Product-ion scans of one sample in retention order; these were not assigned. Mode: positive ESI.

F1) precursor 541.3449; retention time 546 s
TOP: 541.3457
MID: 133.0829, 283.2614, 311.2899

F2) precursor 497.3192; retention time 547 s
TOP: 497.3192
MID: 177.1121
LOW: 133.0848, 144.0773, 283.2628, 289.1624, 333.1837, 377.2119

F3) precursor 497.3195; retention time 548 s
TOP: 497.3182
LOW: 133.0855, 144.0753, 166.0896, 177.1123, 283.2625, 333.1835, 377.2148, 429.2841, 494.8124

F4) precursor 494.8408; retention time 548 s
TOP: 133.0853, 144.0775, 177.1110, 333.1917, 377.2094
HIGH: 221.1404, 289.1637, 481.2570

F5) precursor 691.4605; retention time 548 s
TOP: 691.4604
LOW: 491.2827, 492.2878

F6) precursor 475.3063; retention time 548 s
TOP: 475.3058
MID: 311.2946, 473.3429
LOW: 133.0858, 144.0763, 177.1126, 333.1862, 377.2044, 472.3014, 472.7951

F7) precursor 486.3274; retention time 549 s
TOP: 311.2935
HIGH: 312.2966
MID: 133.0875, 255.2298, 289.1574, 298.2714, 377.2141

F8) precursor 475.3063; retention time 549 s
TOP: 475.3054
MID: 473.3437
LOW: 133.0858, 144.0764, 177.1138, 221.1379, 311.2937, 333.1882, 472.3079, 472.7968

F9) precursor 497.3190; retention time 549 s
TOP: 497.3182
MID: 133.0890

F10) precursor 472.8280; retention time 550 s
TOP: 133.0863, 177.1114, 311.2950, 333.1898
HIGH: 144.0757, 166.0892, 221.1380, 375.2010, 377.2155

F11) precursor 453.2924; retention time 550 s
TOP: 453.2923
LOW: 133.0858, 144.0766, 309.2787, 377.2120, 450.2879, 450.7867

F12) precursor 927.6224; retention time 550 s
TOP: 927.6241

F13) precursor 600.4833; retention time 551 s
TOP: 215.1279, 311.2946
HIGH: 600.4839
MID: 216.1310, 312.2976
LOW: 313.3004

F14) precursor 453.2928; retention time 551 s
TOP: 453.2928
LOW: 133.0891, 177.1134, 333.1815, 334.1951, 451.2817

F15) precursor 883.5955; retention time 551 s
TOP: 883.5951
LOW: 133.0853, 283.2582, 879.6353

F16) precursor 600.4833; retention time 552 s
TOP: 215.1278, 311.2943
HIGH: 600.4827
MID: 216.1308, 312.2971
LOW: 313.2998

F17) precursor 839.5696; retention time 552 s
TOP: 839.5696
LOW: 133.0861, 177.1114, 837.5453

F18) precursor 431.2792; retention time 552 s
TOP: 431.2796
HIGH: 311.2928, 429.3184
MID: 312.2958, 377.2159

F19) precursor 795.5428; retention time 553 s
TOP: 795.5443

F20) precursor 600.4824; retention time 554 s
TOP: 215.1269, 311.2935
HIGH: 312.2972, 600.4806
MID: 216.1301
LOW: 217.1328, 241.2130, 313.2980, 403.2283

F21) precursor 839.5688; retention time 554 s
TOP: 839.5688
LOW: 837.5424

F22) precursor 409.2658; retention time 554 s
TOP: 409.2648

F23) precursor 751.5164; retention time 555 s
TOP: 751.5176

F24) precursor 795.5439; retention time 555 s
TOP: 795.5439
LOW: 793.5298

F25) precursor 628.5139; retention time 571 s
TOP: 243.1588, 311.2938
HIGH: 312.2952, 628.5138
MID: 244.1618
LOW: 135.1146, 241.1439

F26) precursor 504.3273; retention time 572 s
TOP: 504.3266
MID: 311.2922, 433.1929
LOW: 133.0870, 144.0754, 177.1118, 333.1895, 415.1789, 421.2429

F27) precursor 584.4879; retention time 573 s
TOP: 199.1327, 311.2928
HIGH: 312.2953, 584.4863
MID: 200.1367, 227.1628, 282.2790, 283.2641

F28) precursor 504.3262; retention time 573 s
TOP: 504.3260
MID: 166.0875
LOW: 133.0854, 144.0777, 311.2927, 333.1898, 397.1686, 415.1786, 501.3732, 502.3707

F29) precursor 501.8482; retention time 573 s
TOP: 133.0858, 177.1105, 311.2921, 415.1767

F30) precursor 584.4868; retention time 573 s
TOP: 199.1326, 311.2934
HIGH: 584.4882
MID: 200.1356, 227.1636, 282.2780, 283.2624, 312.2963, 313.2976, 326.3158

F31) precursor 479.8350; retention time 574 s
TOP: 133.0860, 144.0748, 177.1103
HIGH: 166.0886, 377.2138, 428.3107

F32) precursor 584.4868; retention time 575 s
TOP: 199.1327, 311.2938
HIGH: 312.2962, 584.4841
MID: 200.1355
LOW: 109.1014, 227.1639, 282.2785, 283.2642, 313.2980

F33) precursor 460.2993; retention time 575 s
TOP: 311.2932, 460.2994
HIGH: 312.2965, 339.3239, 458.4177
MID: 133.0842, 325.3103, 340.3244, 415.1830

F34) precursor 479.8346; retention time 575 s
TOP: 133.0862, 177.1121, 333.1877, 377.2153

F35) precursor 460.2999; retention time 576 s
TOP: 460.2992
HIGH: 311.2943
MID: 312.2965, 315.2187, 339.3267
LOW: 133.0855, 271.1922, 333.1875, 340.3270, 359.2431

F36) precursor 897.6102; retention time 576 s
TOP: 897.6127
LOW: 427.2048

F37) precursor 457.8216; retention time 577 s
TOP: 311.2934, 352.3566
HIGH: 312.2953
MID: 144.0760, 177.1097, 333.1869, 339.3248, 340.3240, 353.3624, 375.1999

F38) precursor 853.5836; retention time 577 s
TOP: 853.5851

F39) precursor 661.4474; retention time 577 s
TOP: 661.4485
MID: 427.2069
LOW: 460.3018

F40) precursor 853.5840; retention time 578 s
TOP: 853.5854
LOW: 177.1121, 849.6283, 851.5764

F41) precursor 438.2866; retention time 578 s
TOP: 438.2864
MID: 191.1784

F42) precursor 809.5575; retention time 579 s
TOP: 809.5590
MID: 427.2065
LOW: 133.0871, 177.1084, 311.2904, 428.2101, 807.5498

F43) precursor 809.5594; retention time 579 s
TOP: 809.5599
LOW: 133.0844, 311.2965, 427.2096, 428.2148, 807.5253

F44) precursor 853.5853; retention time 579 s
TOP: 853.5854

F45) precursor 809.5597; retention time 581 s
TOP: 809.5591
LOW: 184.0718, 427.2098, 807.5510

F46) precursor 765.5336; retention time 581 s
TOP: 765.5328
LOW: 764.4820, 765.3989

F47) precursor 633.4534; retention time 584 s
TOP: 633.4536
LOW: 631.3996

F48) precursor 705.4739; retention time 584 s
TOP: 705.4744
MID: 184.0722
LOW: 283.2592, 477.2685

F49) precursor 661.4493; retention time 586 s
TOP: 661.4495
MID: 433.2418
LOW: 177.1097, 333.1466, 657.9097, 658.4086, 659.4252

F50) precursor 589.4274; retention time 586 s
TOP: 589.4287
MID: 411.3612
LOW: 311.2977, 412.3586, 587.3732

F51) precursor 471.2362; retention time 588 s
TOP: 471.2364
MID: 142.9382, 339.3242
LOW: 340.3282, 353.3418, 391.2791, 392.2793

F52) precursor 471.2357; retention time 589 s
TOP: 471.2353
MID: 142.9385, 339.3247, 391.2796
LOW: 340.3308

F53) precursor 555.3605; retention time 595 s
TOP: 555.3594
MID: 171.1371, 309.2774, 439.3378, 515.2634
LOW: 142.9375, 166.0897, 177.1128, 188.1014

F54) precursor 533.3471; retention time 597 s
TOP: 533.3461
HIGH: 457.3486
MID: 133.0854
LOW: 144.0772, 166.0902, 177.1123, 333.1847, 531.3868

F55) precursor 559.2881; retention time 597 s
TOP: 559.2890
MID: 439.3376, 479.3297
LOW: 133.0847, 142.9382, 150.0255, 391.2738, 440.3441, 480.3286

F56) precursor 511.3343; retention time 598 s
TOP: 511.3333
LOW: 133.0851, 177.1115, 377.2194, 419.2297, 421.2325, 507.2844, 508.8299

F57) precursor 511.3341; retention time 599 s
TOP: 511.3338
LOW: 144.0767, 177.1132, 333.1844

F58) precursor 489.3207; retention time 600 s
TOP: 489.3217
MID: 367.3571
LOW: 133.0879, 144.0759, 177.1095, 333.1878, 368.3582, 377.2114, 413.3207, 481.2549

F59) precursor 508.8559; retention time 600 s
TOP: 133.0843, 177.1106, 377.2105

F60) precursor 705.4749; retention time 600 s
TOP: 705.4751
MID: 184.0716, 703.4592

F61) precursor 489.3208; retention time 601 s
TOP: 489.3205
MID: 144.0754, 177.1131, 367.3548, 368.3565, 481.2654, 487.3620
LOW: 133.0849, 333.1903, 487.4555

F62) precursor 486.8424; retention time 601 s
TOP: 367.3554
HIGH: 368.3579
MID: 133.0869, 144.0763, 166.0908, 177.1115, 369.3652, 377.2190, 485.3418

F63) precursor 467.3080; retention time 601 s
TOP: 467.3068
LOW: 133.0865, 309.2793

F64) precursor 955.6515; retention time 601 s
TOP: 955.6522
LOW: 133.0854, 782.4874, 951.6909

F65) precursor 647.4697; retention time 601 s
TOP: 647.4698
LOW: 527.3874

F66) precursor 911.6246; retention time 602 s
TOP: 911.6266
LOW: 133.0884, 177.1133

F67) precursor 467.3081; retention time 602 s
TOP: 467.3084
LOW: 144.0770, 177.1120, 309.2743, 333.1872, 377.2134, 378.2206, 419.2171, 421.2392, 437.2335

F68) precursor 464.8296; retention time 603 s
TOP: 133.0826, 144.0762, 166.0915, 177.1105, 309.2757

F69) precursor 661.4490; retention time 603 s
TOP: 661.4483
LOW: 579.3361, 659.4353

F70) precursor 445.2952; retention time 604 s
TOP: 445.2958
MID: 133.0860, 443.3269

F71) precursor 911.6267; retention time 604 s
TOP: 911.6275
MID: 909.6144
LOW: 133.0832

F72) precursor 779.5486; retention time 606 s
TOP: 779.5491
LOW: 133.0877, 177.1082, 184.0765, 777.5375

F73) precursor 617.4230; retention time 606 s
TOP: 617.4225

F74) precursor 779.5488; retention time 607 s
TOP: 779.5491
LOW: 184.0754, 776.6025, 777.5303

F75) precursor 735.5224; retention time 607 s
TOP: 735.5228
LOW: 177.1146, 184.0723, 615.4397, 633.4668, 733.4995

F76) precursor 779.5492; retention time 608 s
TOP: 779.5493
MID: 779.4182

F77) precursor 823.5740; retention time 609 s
TOP: 823.5741
LOW: 821.5602

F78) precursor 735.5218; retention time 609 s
TOP: 735.5230
LOW: 184.0701, 733.4991

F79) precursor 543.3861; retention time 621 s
TOP: 543.3854
HIGH: 540.8574
MID: 540.3541, 541.3594
LOW: 311.3013, 541.8585

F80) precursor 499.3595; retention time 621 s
TOP: 499.3597
MID: 381.3716, 441.2148, 497.2773
LOW: 367.3561, 457.3261, 458.3313, 496.3155, 497.3536

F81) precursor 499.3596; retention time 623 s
TOP: 499.3587
HIGH: 497.2794
MID: 367.3526, 381.3705, 382.3800, 441.2180, 442.2206

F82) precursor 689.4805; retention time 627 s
TOP: 689.4808
MID: 687.4709

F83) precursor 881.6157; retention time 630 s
TOP: 881.6151
LOW: 133.0826, 519.2596, 879.5981

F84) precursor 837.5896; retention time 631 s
TOP: 837.5889
LOW: 177.1140, 835.5740

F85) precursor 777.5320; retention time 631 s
TOP: 777.5327
LOW: 133.0888, 184.0731, 521.2925

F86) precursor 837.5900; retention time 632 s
TOP: 837.5901
LOW: 133.0840, 835.5771

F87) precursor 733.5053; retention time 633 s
TOP: 733.5070
LOW: 184.0737, 477.2670, 730.4698

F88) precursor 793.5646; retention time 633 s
TOP: 793.5646
LOW: 791.5383

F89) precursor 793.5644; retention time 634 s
TOP: 793.5642
LOW: 791.5486

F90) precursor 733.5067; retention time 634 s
TOP: 733.5065
MID: 184.0724, 309.2757, 477.2678, 730.4722
LOW: 731.4812

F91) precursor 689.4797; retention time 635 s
TOP: 689.4811
LOW: 177.1118, 219.1766, 297.2747, 309.2785, 311.2957, 433.2399, 686.0952, 686.4388, 687.4546

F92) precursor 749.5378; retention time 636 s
TOP: 749.5372
LOW: 747.5186

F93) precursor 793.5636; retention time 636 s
TOP: 793.5635
MID: 791.5444
LOW: 283.2584, 311.2919

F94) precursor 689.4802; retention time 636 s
TOP: 689.4804
LOW: 283.2621, 433.2423, 671.0873, 685.7599, 686.0942, 686.4493, 686.9600, 687.4615

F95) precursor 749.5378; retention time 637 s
TOP: 749.5377
LOW: 133.0868, 184.0760, 747.5185

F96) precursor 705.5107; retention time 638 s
TOP: 705.5124
LOW: 184.0732, 307.2622, 309.2764, 310.2847, 321.2398, 323.2550, 325.2664, 703.4911

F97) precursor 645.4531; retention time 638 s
TOP: 645.4540
MID: 389.2146
LOW: 144.0782, 311.2914

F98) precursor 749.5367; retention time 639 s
TOP: 749.5357
HIGH: 747.5176

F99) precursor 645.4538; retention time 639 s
TOP: 645.4528
MID: 283.2646, 642.0732, 642.4180, 643.4253

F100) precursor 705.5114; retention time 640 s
TOP: 705.5104
HIGH: 309.2783
MID: 184.0715, 307.2607, 325.2723, 703.4923
LOW: 133.0880, 310.2814, 321.2424, 323.2546

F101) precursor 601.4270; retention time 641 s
TOP: 601.4251
MID: 135.0453, 311.2942, 312.2923, 345.1896
LOW: 346.1915

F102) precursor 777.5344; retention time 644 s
TOP: 775.5547, 777.5331
LOW: 184.0720, 309.2796

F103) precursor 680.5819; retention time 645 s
TOP: 283.2628, 323.2574
HIGH: 680.5809
MID: 284.2654, 307.2605, 311.2911, 324.2610
LOW: 285.2680, 309.2757, 325.2727

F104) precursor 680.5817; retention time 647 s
TOP: 283.2627, 323.2580
HIGH: 680.5818
MID: 284.2652, 307.2632, 309.2784, 311.2943, 324.2606
LOW: 295.2275, 325.2739

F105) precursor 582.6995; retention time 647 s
TOP: 255.2314
HIGH: 227.2001, 283.2627
MID: 199.1690, 228.2028, 256.2340, 311.2918, 582.6996
LOW: 177.1125, 284.2645

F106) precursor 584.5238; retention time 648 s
TOP: 227.1998, 255.2314
HIGH: 283.2616, 584.5231
MID: 199.1678, 228.2030, 256.2344, 284.2654, 311.2933, 582.6985

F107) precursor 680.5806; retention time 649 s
TOP: 283.2627, 323.2578
HIGH: 680.5802
MID: 284.2649, 295.2263, 307.2631, 309.2757, 311.2908, 324.2607, 325.2724

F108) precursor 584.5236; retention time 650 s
TOP: 255.2311
HIGH: 199.1686, 227.2000, 283.2622, 311.2937, 584.5240
MID: 228.2029, 256.2339, 284.2652, 312.2950

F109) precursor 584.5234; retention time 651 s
TOP: 255.2309
HIGH: 199.1686, 227.1994, 283.2622, 311.2932, 584.5221
MID: 228.2028, 256.2352, 284.2678, 312.2980

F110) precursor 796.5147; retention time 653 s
TOP: 796.5150
LOW: 133.0867, 166.0893, 177.1117, 188.1010, 254.1395, 283.2615, 333.1845, 377.2115, 794.5271

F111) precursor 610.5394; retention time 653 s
TOP: 253.2154, 255.2308, 281.2473, 283.2622
HIGH: 227.1999, 309.2780, 610.5403
MID: 254.2193, 256.2338, 284.2649

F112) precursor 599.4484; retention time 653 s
TOP: 599.4487
LOW: 135.0460, 597.4301

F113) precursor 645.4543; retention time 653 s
TOP: 645.4542
MID: 643.4736
LOW: 642.4252

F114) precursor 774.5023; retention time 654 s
TOP: 774.5024
LOW: 133.0855, 144.0751, 166.0882, 177.1116, 184.0689, 188.0993, 377.2136, 421.2385, 772.5262

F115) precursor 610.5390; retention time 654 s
TOP: 253.2152, 255.2306, 281.2458, 283.2631
HIGH: 227.2011, 284.2652, 309.2774, 610.5389
MID: 254.2180, 256.2336

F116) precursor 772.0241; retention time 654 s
TOP: 133.0857, 144.0764, 166.0892, 177.1106
HIGH: 117.0919, 188.1020, 210.1177, 377.2170, 485.3345, 772.0182

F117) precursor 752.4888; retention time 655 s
TOP: 752.4897
MID: 144.0760
LOW: 133.0857, 166.0896, 177.1119, 188.1011, 221.1384, 333.1889, 377.2122, 421.2354

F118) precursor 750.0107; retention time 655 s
TOP: 133.0857, 144.0763, 166.0898, 177.1114, 188.1012, 747.5244
HIGH: 221.1382, 333.1865, 377.2133, 421.2386

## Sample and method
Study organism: Homo sapiens
Instrument: maXis
Sample: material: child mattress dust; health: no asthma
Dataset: Mattress Dust
